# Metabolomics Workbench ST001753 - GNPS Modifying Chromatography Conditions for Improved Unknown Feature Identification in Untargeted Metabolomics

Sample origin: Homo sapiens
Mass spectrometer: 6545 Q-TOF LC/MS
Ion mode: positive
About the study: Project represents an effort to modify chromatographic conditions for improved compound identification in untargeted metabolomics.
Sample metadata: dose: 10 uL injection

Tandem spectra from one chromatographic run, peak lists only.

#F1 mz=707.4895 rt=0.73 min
m/e,RA
45.0448,999
59.0609,143
135.0885,86
192.1445,76
240.1338,77
560.6633,80
607.3893,83
663.4625,62
707.4932,380

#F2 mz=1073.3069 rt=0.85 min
m/e,RA
221.1074,102
223.0881,115
281.0911,212
297.1277,72
341.0758,98
355.1310,569
356.1331,250
357.1273,77
371.1671,999
372.1683,433
373.1659,76
429.1709,353
430.1741,228
445.2076,510
446.2086,320
447.2088,59
503.2140,203
504.2142,135
519.2469,59
520.2480,60
1038.5559,103
1039.5544,55

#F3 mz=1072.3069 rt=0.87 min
m/e,RA
221.0832,52
223.0622,66
281.0512,150
295.1042,52
297.0829,48
341.0196,78
355.0709,568
356.0701,56
371.1005,999
372.1011,98
429.0884,411
430.0901,43
445.1189,688
446.1199,83
503.1067,214
519.1383,103
577.1238,81
1037.2684,121
1038.2621,48
1072.3027,272

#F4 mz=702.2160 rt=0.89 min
m/e,RA
73.0473,62
223.0646,321
266.9997,42
281.0519,180
297.0830,213
341.0185,168
355.0709,718
356.0714,121
371.1023,999
372.1029,204
429.0897,589
430.0902,141
445.1210,419
446.1213,112

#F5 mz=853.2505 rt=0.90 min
m/e,RA
223.0919,203
281.0924,276
282.0927,188
297.1285,232
299.1259,192
355.1337,668
356.1335,702
357.1320,729
358.1319,452
371.1694,830
372.1707,999
373.1689,957
374.1687,555
429.1734,241
430.1752,283
431.1740,241
432.1742,195
445.2126,321
446.2126,394
447.2109,507
448.2097,340
597.6309,165

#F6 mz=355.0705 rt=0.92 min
m/e,RA
73.0383,999
267.0360,483
268.0374,64

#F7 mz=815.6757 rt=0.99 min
m/e,RA
184.0735,999
185.0762,92

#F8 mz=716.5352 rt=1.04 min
m/e,RA
184.0733,999
575.5020,471
576.5055,118

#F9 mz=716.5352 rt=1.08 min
m/e,RA
184.0736,999
575.5049,660
576.5040,111

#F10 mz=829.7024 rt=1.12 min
m/e,RA
184.0726,999
185.0763,62
811.5994,116
829.6977,231

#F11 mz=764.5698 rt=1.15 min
m/e,RA
44.0493,42
184.0739,999
185.0759,132
186.0782,252
623.5030,758
624.5042,223

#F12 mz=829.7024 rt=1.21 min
m/e,RA
86.0943,59
184.0731,999
227.0819,45
771.5982,59
772.5847,63
772.6367,48
786.5975,78
811.5933,213
812.5405,55
812.5909,66
813.6380,70
829.7040,389

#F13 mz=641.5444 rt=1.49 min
m/e,RA
45.0441,999
101.0543,58
121.0534,92
133.0838,234
228.1930,155
237.0748,99
266.9938,71
338.3312,171
353.2500,159
363.1866,56
445.3270,68
463.3779,80
503.3856,62
520.5176,94
559.4554,107
561.4695,75
566.3121,103
579.4493,62
579.4998,91
588.4260,151
606.4205,108
623.4581,93

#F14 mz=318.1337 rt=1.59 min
m/e,RA
45.0323,268
85.0300,145
86.0535,109
87.0330,137
94.0614,263
115.0719,182
148.0276,41
171.0451,104
189.1260,128
201.0561,999
202.0605,330
203.1107,63
228.1045,407
233.0364,50
234.0740,124
259.1438,379
270.9242,84
273.2110,49
274.2113,76
290.1492,77
300.1024,88
302.1030,298

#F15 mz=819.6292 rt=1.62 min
m/e,RA
98.9845,94
117.0897,84
134.0040,53
162.9590,78
184.0728,999
185.0769,67
521.3114,71
526.3322,51
546.4515,50
635.3920,41
760.5773,47
761.5856,399
762.5825,128

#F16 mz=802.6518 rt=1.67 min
m/e,RA
184.0727,999
185.0771,115
228.0820,42
758.5621,115
784.5833,345
785.5794,54

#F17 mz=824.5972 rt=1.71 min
m/e,RA
184.0728,999
185.0779,62
186.0765,64
765.4808,139
766.5652,90
806.5624,295
807.5750,88

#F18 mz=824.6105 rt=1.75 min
m/e,RA
104.1056,63
184.0729,999
766.5776,125
806.5654,412
807.5792,63

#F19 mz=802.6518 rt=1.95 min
m/e,RA
184.0723,999
185.0747,87
346.2801,47
758.5717,113
784.5843,257
785.5823,110

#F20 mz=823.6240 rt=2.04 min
m/e,RA
86.0979,49
121.0999,64
184.0734,999
185.0740,210
603.5320,47
640.4819,42
764.4534,76
765.4875,71
805.5573,230
806.5669,243
823.6363,977

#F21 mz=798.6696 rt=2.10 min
m/e,RA
184.0728,999
185.0758,44
618.6201,90
739.4637,49
780.5486,381
780.6705,140
781.5507,77
781.6715,51

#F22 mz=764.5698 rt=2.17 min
m/e,RA
101.0622,116
184.0738,999
185.0755,305
186.0752,236
342.2702,59
385.2854,51
483.2461,55
602.5908,68
623.5012,596
624.5026,200
632.0969,59
705.4848,45

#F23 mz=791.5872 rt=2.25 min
m/e,RA
184.0736,999
185.0768,161
651.5347,62
791.5909,237

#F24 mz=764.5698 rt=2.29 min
m/e,RA
100.0478,70
184.0732,999
185.0779,131
186.0765,169
187.0819,54
344.1063,40
385.2694,50
387.2886,70
623.4982,660
624.5095,177

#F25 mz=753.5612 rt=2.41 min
m/e,RA
44.0498,599
90.0899,138
108.0893,138
109.1000,300
163.1493,184
182.9992,176
184.0721,988
203.1770,383
249.1498,278
269.2251,216
308.3015,223
361.2716,480
362.2763,999
363.2866,517
364.2600,129
392.2910,440
393.2928,175
485.2849,245
493.4800,182
513.3171,297
612.5452,740
753.5566,842

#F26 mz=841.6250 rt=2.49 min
m/e,RA
184.0719,323
185.0733,96
391.2710,45
433.4007,95
782.5682,55
783.5686,999
784.5810,480

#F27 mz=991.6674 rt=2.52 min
m/e,RA
184.0694,86
478.3096,51
496.3409,423
497.3271,57
747.7878,17
934.6501,61
991.6705,999

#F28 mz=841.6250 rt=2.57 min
m/e,RA
184.0735,878
782.5706,105
783.5721,999
784.5831,655

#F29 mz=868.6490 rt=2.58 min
m/e,RA
184.0712,193
756.5491,47
810.6000,999
811.6074,297
850.5901,90
850.6234,76
850.6602,56

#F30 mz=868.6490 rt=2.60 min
m/e,RA
59.0592,68
184.0747,252
185.0753,76
360.2374,70
756.5478,52
810.4238,47
810.5994,999
811.6099,293
813.4379,46
